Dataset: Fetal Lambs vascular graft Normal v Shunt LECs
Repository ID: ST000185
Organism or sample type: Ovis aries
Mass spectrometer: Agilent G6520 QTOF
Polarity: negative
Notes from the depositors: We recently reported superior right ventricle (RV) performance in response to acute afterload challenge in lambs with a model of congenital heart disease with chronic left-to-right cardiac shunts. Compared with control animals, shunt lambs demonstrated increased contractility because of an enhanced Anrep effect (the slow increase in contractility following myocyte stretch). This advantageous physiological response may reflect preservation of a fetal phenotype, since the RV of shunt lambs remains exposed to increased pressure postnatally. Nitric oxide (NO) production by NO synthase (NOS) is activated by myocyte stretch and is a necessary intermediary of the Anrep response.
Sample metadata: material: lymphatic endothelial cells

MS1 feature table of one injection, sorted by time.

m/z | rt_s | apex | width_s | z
688.951 | 656 | 1.5e3 | 18 | -
235.005 | 656 | 1.4e3 | 6 | -
1086.898 | 656 | 1.4e3 | 33 | -
135.030 | 657 | 4.0e3 | 19 | -
672.987 | 657 | 2.3e3 | 14 | -
362.980 | 657 | 2.1e3 | 30 | -
493.994 | 657 | 2.0e3 | 44 | -
818.945 | 657 | 1.9e3 | 35 | -
1062.932 | 657 | 1.8e3 | 26 | -
1020.936 | 657 | 1.4e3 | 9 | -
676.958 | 657 | 1.4e3 | 8 | -
807.983 | 658 | 2.5e3 | 33 | -
171.138 | 658 | 1.8e3 | 137 | -
763.956 | 658 | 1.7e3 | 14 | -
845.954 | 658 | 1.6e3 | 9 | -
640.952 | 658 | 1.4e3 | 15 | -
992.917 | 658 | 1.4e3 | 20 | -
726.946 | 658 | 1.3e3 | 33 | -
870.935 | 659 | 3.2e3 | 40 | -
768.992 | 659 | 2.7e3 | 11 | -
657.994 | 659 | 1.9e3 | 22 | -
840.917 | 659 | 1.9e3 | 18 | 1
1018.917 | 659 | 1.7e3 | 24 | -
881.017 | 659 | 1.6e3 | 11 | -
697.980 | 659 | 1.5e3 | 20 | -
914.941 | 659 | 1.3e3 | 13 | -
169.012 | 659 | 1.3e3 | 32 | -
750.959 | 660 | 2.9e3 | 37 | -
606.001 | 660 | 2.0e3 | 43 | -
242.966 | 660 | 1.9e3 | 52 | -
683.970 | 661 | 1.6e3 | 33 | -
201.026 | 661 | 1.4e3 | 21 | -
857.937 | 661 | 1.4e3 | 31 | -
774.935 | 662 | 2.3e3 | 13 | 1
983.987 | 662 | 2.1e3 | 40 | -
722.942 | 662 | 1.6e3 | 26 | -
1048.923 | 662 | 1.5e3 | 14 | -
1008.950 | 662 | 1.4e3 | 23 | -
764.971 | 663 | 4.3e3 | 37 | 1
638.943 | 663 | 2.5e3 | 13 | -
